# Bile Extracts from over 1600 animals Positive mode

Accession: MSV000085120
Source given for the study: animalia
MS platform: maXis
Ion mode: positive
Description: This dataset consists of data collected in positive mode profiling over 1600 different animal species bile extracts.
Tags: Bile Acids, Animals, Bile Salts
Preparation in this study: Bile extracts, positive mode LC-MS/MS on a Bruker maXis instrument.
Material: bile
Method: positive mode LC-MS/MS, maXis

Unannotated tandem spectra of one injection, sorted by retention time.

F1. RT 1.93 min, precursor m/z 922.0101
strong (over 15%): [922.0121]
weak (up to 15%): [147.1128	163.1062	169.0907	175.1235	247.0692	309.1646	341.2018	529.1331	790.0008	790.9839]

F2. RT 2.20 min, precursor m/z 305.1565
strong (over 15%): [271.1363	305.1584]
weak (up to 15%): [110.0921	120.0795	131.0545	135.0340	138.0212	139.0763	164.0748	175.0855	182.0597	187.1378	201.1073	214.0557	219.1205	237.0764	242.1110	259.1143	273.1173	275.0978	286.1552	287.0575	287.1574]

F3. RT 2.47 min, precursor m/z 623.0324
strong (over 15%): [393.9716	455.9864	475.9954	477.9885	540.0058	558.0175	623.0337]
weak (up to 15%): [204.9743	248.9796	269.9395	287.9450	289.9440	290.9271	291.9360	331.9554	333.9498	351.9605	352.9474	353.9536	373.9656	395.9627	413.9767	415.9709	416.9595	457.9824	478.9878	541.0099	559.0176]

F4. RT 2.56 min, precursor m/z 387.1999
strong (over 15%): [107.0845	119.0853	133.1003	135.1152	175.1492	176.1471]
weak (up to 15%): [95.0824	105.0718	109.0986	120.0848	121.0675	121.1062	128.1118	131.0846	134.1046	136.1207	146.1022	152.0432	161.0483	166.1219	175.0704	179.0707	186.0899	191.1438	193.1556	208.1423	297.0631	327.0701]

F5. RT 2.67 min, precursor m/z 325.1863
strong (over 15%): [124.1124	132.0750	166.1239	182.0934	194.1172	195.1175]
weak (up to 15%): [136.0844	137.0462	137.0882	138.1213	152.0623	152.1091	153.0764	161.0768	172.0729	180.0706	183.0997	185.0726	191.0789	194.0548	200.0987	217.0815	227.0719	229.1141	231.0716	235.0272	251.0399	325.1858]

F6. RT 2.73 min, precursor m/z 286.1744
strong (over 15%): [114.0661	189.0865]
weak (up to 15%): [98.0598	110.0634	125.0905	133.0707	134.0965	137.0628	140.0725	141.1005	145.1035	148.1231	151.0632	152.0340	160.9679	163.0916	175.1075	176.0809	177.0169	182.1284	187.1447	194.0737	203.1084	219.1300	221.0925	221.1212	268.1259	270.1689]

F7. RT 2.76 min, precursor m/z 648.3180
strong (over 15%): [157.0614	175.0697	201.1211	203.0680	229.1145	270.1408	271.1317	288.1525	298.1390	316.1512	317.1498	347.1215	385.1735	387.1156	403.1826	500.1949	518.2052]
weak (up to 15%): [131.1157	183.1123	204.0720	211.1083	299.1379	367.1558	384.2101	431.1791	432.1830	603.3069	631.2969]

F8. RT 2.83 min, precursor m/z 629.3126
strong (over 15%): [173.0921	187.1103	201.1269	229.1213	344.1463	345.1389]
weak (up to 15%): [154.1504	169.0979	183.1086	193.0835	202.1303	213.0654	221.0947	223.0647	226.1605	231.0544	240.0982	272.1559	294.1141	298.1385	301.1069	316.1381	325.1712	326.1682	356.1729	429.2169	429.2475	457.2201]

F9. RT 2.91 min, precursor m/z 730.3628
strong (over 15%): [155.0851	256.1291	274.1377	275.1414	344.1460	429.2322	730.3641]
weak (up to 15%): [159.0722	185.0562	201.1215	211.1441	229.1237	231.0662	257.1337	275.1082	298.1390	316.1472	343.1903	345.1441	347.0841	387.2191	388.2284	412.2130	423.1864	430.2333	441.1477	441.1998	457.2287]

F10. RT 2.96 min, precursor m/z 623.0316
strong (over 15%): [393.9697	413.9765	415.9698	455.9888	475.9927	477.9904	540.0064	558.0162	623.0331]
weak (up to 15%): [125.9900	269.9333	287.9466	289.9458	290.9282	309.9562	311.9489	329.9583	331.9536	349.9620	351.9619	352.9428	353.9550	373.9659	395.9716	416.9642	457.9765	478.9782	541.0057]

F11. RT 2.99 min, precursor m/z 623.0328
strong (over 15%): [393.9667	413.9772	455.9857	475.9924	477.9872	540.0075	558.0165	623.0322]
weak (up to 15%): [204.9755	269.9356	287.9502	289.9446	290.9257	291.9412	311.9452	329.9581	331.9523	351.9615	353.9543	373.9620	391.9721	395.9637	411.9824	415.9717	457.9854	478.9851	541.0096	559.0239]

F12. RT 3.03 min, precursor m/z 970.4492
strong (over 15%): [256.1339	274.1398	275.1390]
weak (up to 15%): [129.0989	155.0856	198.0895	201.1275	257.1198	264.0997	281.0654	301.1044	322.1460	360.1694	387.2319	394.1320	394.1678	423.2018	492.1443	495.1777	509.1819	548.1547	552.2112	637.2757	647.2523	665.2692	697.3079	939.4244	970.4528]

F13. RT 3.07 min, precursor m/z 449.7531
strong (over 15%): [215.1391	253.1727	426.2884]
weak (up to 15%): [129.0983	147.0309	169.1316	185.0936	215.0845	216.1351	219.1723	221.1564	235.1464	239.1618	241.0959	242.1847	252.1658	255.1041	266.0920	270.1684	270.1935	274.1279	283.1085	297.6733	344.1391	371.2054	398.2827	410.2535	426.2226]

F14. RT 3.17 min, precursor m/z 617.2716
strong (over 15%): [116.0717	120.0680	129.1021	130.0881	147.1136	155.0841	159.0785	175.1205	189.0860	201.1213	203.0599	215.1451	217.1005	229.1019	256.1233	274.1420	387.2221	455.9925	475.9984	540.0083	558.0248]
weak (up to 15%): [176.1244	184.0703	276.1373	290.1716	369.2004	388.2174	402.1310]

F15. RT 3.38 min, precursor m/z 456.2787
strong (over 15%): [215.1380]
weak (up to 15%): [118.0869	131.1173	140.0694	141.0202	162.0593	164.0770	166.0854	208.0973	209.0918	216.1389	217.1374	225.1246	241.0926	242.1201	242.1520	243.1466	245.1187	255.1144	263.1364	279.1032	279.1498	281.1530	293.1542	321.1446	325.1875	410.2274	454.1481]

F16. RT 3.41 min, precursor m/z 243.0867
strong (over 15%): [172.0883	173.0879	198.0694	200.0878	216.0770	243.0832]
weak (up to 15%): [101.0213	113.0595	119.0502	120.0850	130.0679	131.0741	137.0636	142.1228	144.0674	145.0736	157.0593	170.0671	172.0415	174.1010	175.0712	182.1559	190.0833	199.0706	200.0637	216.0307	217.0828	241.1096]

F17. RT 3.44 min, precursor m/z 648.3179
strong (over 15%): [175.0745	201.1217	203.0669	229.1208	271.1270	288.1579	298.1407	316.1507	385.1712	403.1819	500.1885	518.1873	518.2164]
weak (up to 15%): [157.0601	173.1292	183.1116	217.0840	243.1405	270.1478	273.1204	301.1157	302.1020	367.1580	413.1616	431.1790	482.1850	603.2853	631.2701]

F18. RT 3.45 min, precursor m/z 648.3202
strong (over 15%): [157.0573	175.0724	201.1243	203.0640	229.1207	270.1494	288.1639	298.1377	316.1491	317.1461	385.1706	500.2002	518.2068]
weak (up to 15%): [183.1129	217.1171	243.1340	255.1109	271.1206	288.1139	299.1407	301.1175	326.1306	333.1716	367.1649	403.1698	431.1788	482.1787	501.2061]

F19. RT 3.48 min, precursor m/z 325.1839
strong (over 15%): [132.0781	152.1087	157.0602	166.1221	182.0920	194.0861	194.1197	203.0654]
weak (up to 15%): [114.0565	130.0881	133.1034	136.0759	138.1291	164.0755	173.1312	183.1122	185.0588	189.0847	190.0844	195.1156	201.1041	201.1229	212.1074	229.0798	229.1034	263.1808	273.1213	296.1367]

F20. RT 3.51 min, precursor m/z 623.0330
strong (over 15%): [393.9690	415.9701	455.9878	475.9931	477.9879	540.0066	558.0178	623.0333]
weak (up to 15%): [125.9915	204.9718	247.9379	269.9366	287.9491	289.9445	290.9257	311.9425	329.9565	331.9540	351.9573	352.9435	353.9550	373.9636	395.9704	413.9754	457.9806	478.9869	541.0117	559.0251]

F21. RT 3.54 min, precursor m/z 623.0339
strong (over 15%): [393.9697	415.9720	455.9876	475.9944	477.9888	540.0063	558.0150	623.0319]
weak (up to 15%): [247.9330	269.9373	287.9514	289.9409	290.9230	291.9393	329.9534	331.9534	333.9471	351.9585	352.9430	353.9438	373.9666	395.9655	411.9857	413.9766	457.9867	478.9890	541.0084	559.0240]

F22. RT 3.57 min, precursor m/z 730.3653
strong (over 15%): [155.0853	229.1165	256.1276	274.1396	344.1429]
weak (up to 15%): [127.0887	133.0976	152.0720	173.0896	182.0817	183.1502	201.1211	215.1448	218.1583	229.0880	230.1216	275.1425	293.1027	298.1461	345.1446	357.1288	361.1428	369.1809	388.1205	429.2253	441.1982	457.2066	460.2408]

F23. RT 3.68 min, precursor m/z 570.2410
strong (over 15%): [514.1718	516.1823	517.1899	534.1992	535.1960	550.2219	552.1994	553.2202	554.2422	568.2216]
weak (up to 15%): [137.0997	184.0637	185.1349	253.1993	293.2182	319.2360	337.2443	462.2616	484.2273	500.1534	516.0777	518.1965	532.1754	532.2044	534.1298	534.2464	550.1605	553.1765]

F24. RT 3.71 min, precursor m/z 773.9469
strong (over 15%): [337.2515	462.2659	463.2692	480.2760	498.2861]
weak (up to 15%): [126.0228	227.1442	319.2396	338.2549	464.2662	465.2714	481.2796	482.2791	499.2896	500.2889	516.2980	517.3022	518.2978]

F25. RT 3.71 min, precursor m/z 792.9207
strong (over 15%): [337.2517	462.2653	463.2694	480.2767]
weak (up to 15%): [126.0217	208.0631	227.1436	319.2405	338.2544	464.2673	465.2704	481.2794	482.2788	498.2886	499.2887	500.2134	500.2911	501.2165	502.2116	516.2983	517.3030	518.2260	519.2319	536.2339	554.2446	555.2520]

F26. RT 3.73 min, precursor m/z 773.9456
strong (over 15%): [337.2509	462.2656	463.2687	480.2759	498.2864]
weak (up to 15%): [126.0222	227.1439	319.2397	338.2545	464.2667	465.2692	481.2794	482.2780	499.2902	500.2882	516.2958	517.3003	518.2975]

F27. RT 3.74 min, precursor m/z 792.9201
strong (over 15%): [337.2502	462.2648	463.2719	480.2744]
weak (up to 15%): [126.0266	208.0641	227.1396	319.2418	338.2495	352.1609	462.1670	463.1888	464.2660	465.2713	481.2809	482.2786	498.1974	498.2873	499.2931	500.1177	500.2170	501.2133	516.2983	518.2217	519.2125	536.2248	554.2403	555.2408]

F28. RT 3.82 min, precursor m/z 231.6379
strong (over 15%): [108.0137	126.0219	227.1785]
weak (up to 15%): [107.0869	119.0821	121.1040	143.0882	145.1003	146.1047	147.1210	157.1046	158.1115	159.1196	171.1140	173.1374	183.0981	185.1312	187.1402	197.1252	199.1490	200.1565	201.1661	202.1668	207.1021	211.1328	213.1642	214.1579	225.1647]

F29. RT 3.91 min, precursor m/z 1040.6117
strong (over 15%): [462.2654	463.2678	480.2756	481.2811	498.2871	499.2918	516.2986	517.3035	538.2798	539.2866	1031.5902	1032.5980	1033.5938]
weak (up to 15%): [337.2511	338.2484	462.1549	464.2662	465.2615	482.2784	483.2764	500.2896	501.2868	518.2989	520.2699	533.3254	540.2741	1013.5977	1034.5930]

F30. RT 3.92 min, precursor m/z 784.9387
strong (over 15%): [337.2523	462.2630	463.2665	480.2780	498.2882	520.2718	538.2814	539.2840]
weak (up to 15%): [319.2424	338.2566	395.2590	413.2672	462.1178	464.2675	465.2801	480.1909	481.2761	482.2833	484.2495	499.2814	502.2561	503.2635	516.2962	517.3034	521.2722	538.1755	539.1269	540.2862]

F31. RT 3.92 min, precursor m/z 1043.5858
strong (over 15%): [462.2657	463.2687	480.2761	481.2792	498.2857	499.2915	516.2981	517.3015	538.2813	539.2840	1031.5913	1032.5995	1033.5938]
weak (up to 15%): [337.2531	464.2676	482.2793	500.2905	501.2774	518.2941	520.2668	533.3231	534.3251	539.2186	540.2861	1013.5753	1014.5908	1034.6034	1035.5981]

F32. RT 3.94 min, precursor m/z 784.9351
strong (over 15%): [337.2516	462.2649	463.2678	480.2773	498.2864	520.2711	538.2783	539.2828]
weak (up to 15%): [126.0190	208.0663	319.2396	338.2540	395.2562	413.2698	414.2726	462.1644	464.2688	465.2672	481.2796	482.2753	484.2533	499.2917	502.2559	503.2592	516.2983	517.3049	521.2675	540.2833]

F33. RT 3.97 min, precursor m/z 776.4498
strong (over 15%): [337.2506	462.2653	463.2686	480.2757	498.2861]
weak (up to 15%): [126.0222	208.0633	227.1432	259.1421	319.2418	338.2546	464.2671	465.2651	481.2797	482.2781	499.2901	500.2874	516.2980	517.2984	518.2990]

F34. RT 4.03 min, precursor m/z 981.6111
strong (over 15%): [337.2491	412.2832	430.2912	462.2665	463.2707	480.2765	498.2902]
weak (up to 15%): [227.1389	319.2408	338.2586	353.2416	413.2875	428.2795	429.2775	431.2997	446.2838	448.2994	449.3057	464.2693	465.2591	465.3027	466.3107	481.2678	482.2776	498.1972	499.2934	516.2996	517.3000]

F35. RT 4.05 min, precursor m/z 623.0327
strong (over 15%): [393.9698	413.9745	455.9869	475.9931	477.9886	540.0059	558.0165	623.0314]
weak (up to 15%): [125.9910	204.9754	269.9368	287.9467	289.9414	291.9396	311.9444	329.9590	331.9548	333.9530	351.9587	353.9551	373.9670	391.9714	395.9684	415.9730	457.9847	478.9901	541.0103	559.0193]

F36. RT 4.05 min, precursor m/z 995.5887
strong (over 15%): [337.2493	462.2652	463.2699	480.2757	498.2890]
weak (up to 15%): [126.0222	319.2437	333.2203	335.2365	338.2513	408.2497	410.2603	411.2685	426.2628	427.2731	428.2787	429.2788	444.2740	445.2780	446.2893	447.2881	464.2720	481.2798	482.2842	499.2894	500.2974	516.2958	517.3063]

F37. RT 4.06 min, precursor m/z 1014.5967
strong (over 15%): [462.2682	463.2724	480.2762	481.2795	498.2863	499.2928	516.2979	517.3028]
weak (up to 15%): [337.2474	410.2619	426.2600	444.2774	446.2909	464.2763	465.2878	482.2871	483.2912	498.1291	500.2893	501.2853	518.2997	533.3267	538.2787	995.5752	996.5760	997.6031	998.6184	999.6188]

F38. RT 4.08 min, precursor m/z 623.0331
strong (over 15%): [393.9715	455.9872	475.9938	477.9886	540.0062	558.0189	623.0333]
weak (up to 15%): [245.9395	269.9392	287.9473	289.9430	290.9280	291.9360	329.9595	331.9542	333.9516	351.9613	352.9481	353.9568	373.9633	391.9734	395.9659	413.9759	415.9726	457.9818	478.9903	541.0114	559.0185]

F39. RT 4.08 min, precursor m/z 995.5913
strong (over 15%): [337.2495	462.2680	463.2706	480.2890	481.2919	498.2850]
weak (up to 15%): [319.2386	335.2348	338.2449	351.2315	369.2346	387.2539	405.2523	410.2693	426.2586	428.2798	429.2841	444.2754	445.2735	446.2885	447.2982	464.2918	465.3069	482.2413	482.2987	483.3015	499.2840	516.2991]

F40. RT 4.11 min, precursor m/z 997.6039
strong (over 15%): [337.2498	410.2686	428.2779	429.2840	446.2895	462.2669	463.2692	464.2982	465.3029	480.2764	482.3100	498.2857]
weak (up to 15%): [317.2280	319.2419	335.2353	336.2414	338.2591	353.2444	400.2818	411.2729	430.2850	447.2923	448.2982	481.2804	483.3130	499.2890	516.2976	517.3055]

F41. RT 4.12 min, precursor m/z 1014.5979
strong (over 15%): [462.2653	463.2693	464.2878	480.2758	481.2804	482.3086	498.2874	499.2926	516.2994]
weak (up to 15%): [337.2464	410.2396	410.2720	428.2792	444.2786	446.2871	447.2920	465.2976	483.3135	500.2873	501.2938	516.2032	517.2946	518.2902	533.3137	538.2768	997.5306	997.6148	998.6057]

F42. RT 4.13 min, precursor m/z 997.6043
strong (over 15%): [335.2357	337.2505	410.2686	428.2771	446.2886	462.2663	463.2704	464.2987	480.2759	482.3077	498.2854]
weak (up to 15%): [227.1422	319.2437	336.2352	338.2536	353.2515	411.2701	428.2130	429.2807	444.2730	447.2957	448.2946	465.3014	481.2774	483.3137	499.2905	516.2982	517.3052]

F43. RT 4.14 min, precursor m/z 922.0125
strong (over 15%): [462.2670	922.0162]
weak (up to 15%): [126.0226	166.0844	226.1075	242.1535	301.1226	313.0979	313.1200	319.2363	337.2437	390.2347	405.2016	408.1986	408.2477	411.2452	462.1686	463.2679	464.2689	480.2753	481.2930	482.2760	498.2906	516.3099	565.9477	565.9793	677.9637	789.9589]

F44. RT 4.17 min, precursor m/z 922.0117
strong (over 15%): [462.2672	922.0123]
weak (up to 15%): [201.1178	301.1182	319.2384	335.2032	335.2440	337.2491	338.2426	408.2443	410.2672	428.2815	446.2915	463.2780	464.2402	464.2851	480.1814	480.2767	481.2761	482.3145	516.2882	538.2776	539.2904	554.2545	622.0381	677.9421	677.9829	790.0026]

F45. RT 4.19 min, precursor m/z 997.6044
strong (over 15%): [335.2363	337.2489	410.2680	411.2706	428.2785	446.2898	462.2654	463.2715	464.2982	480.2792	482.3094	483.3141	498.2878]
weak (up to 15%): [227.1441	255.2108	273.2188	319.2450	328.1923	336.2386	338.2534	353.2482	429.2821	444.2784	447.2929	465.3026	481.2831	499.2918	516.2939]

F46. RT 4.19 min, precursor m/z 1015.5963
strong (over 15%): [462.2665	463.2700	464.2903	480.2805	481.2837	482.3094	483.3137	498.2880	499.2913	516.2986	517.3010]
weak (up to 15%): [335.2355	337.2516	410.2707	411.2719	428.2767	446.2902	465.3050	484.3185	499.2196	500.2892	502.2743	518.3024	533.3286	538.2838	997.5993	998.6093	1013.5864]

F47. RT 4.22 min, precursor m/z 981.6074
strong (over 15%): [335.2343	337.2507	410.2681	411.2708	412.2804	428.2764	429.2803	446.2886	447.2926	462.2668	463.2726	464.2892	465.2954	480.2758	481.2806	482.3004	498.2857]
weak (up to 15%): [336.2406	353.2448	355.2601	430.2843	444.2708	448.3085	466.2770	478.2580	479.2593	483.3108	499.2877]

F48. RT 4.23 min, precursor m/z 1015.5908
strong (over 15%): [462.2659	463.2697	464.2809	465.2841	480.2764	481.2804	482.2890	498.2873]
weak (up to 15%): [126.0216	208.0633	319.2433	337.2512	338.2539	339.2643	355.2589	385.3108	403.3149	414.2973	466.2813	478.2597	483.2920	499.2915	500.2975	501.3033	516.2979	517.3040	520.2667	522.2841]

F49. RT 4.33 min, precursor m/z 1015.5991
strong (over 15%): [462.2653	463.2685	464.2812	465.2862	480.2767	482.2910	500.2995]
weak (up to 15%): [126.0227	337.2508	338.2565	339.2673	466.2836	467.2840	481.2783	483.2959	484.2900	486.2654	498.2854	499.2888	501.3062	502.3071	504.2738	516.2971	517.3033	522.2842	523.2892	524.2883	965.5220]

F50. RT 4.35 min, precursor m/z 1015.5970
strong (over 15%): [462.2659	464.2812	465.2849	480.2761	482.2916	500.3008]
weak (up to 15%): [337.2491	338.2512	339.2676	463.2681	466.2828	467.2834	481.2779	483.2953	484.2972	498.2870	499.2914	501.3047	502.3097	504.2737	516.2952	517.3105	522.2855	523.2310	523.2858	524.2863	965.5070	1015.5994]

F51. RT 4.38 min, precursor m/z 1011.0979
strong (over 15%): [462.2668	464.2807	465.2853	482.2921	498.2849	500.3033	501.3058	522.2856]
weak (up to 15%): [339.2699	463.2738	466.2813	467.2820	480.2762	481.2869	483.2971	484.2959	499.2928	502.3072	503.3039	504.2794	509.3512	516.2990	523.2865	524.2896	999.6077	1000.6015	1001.6089	1002.5951]
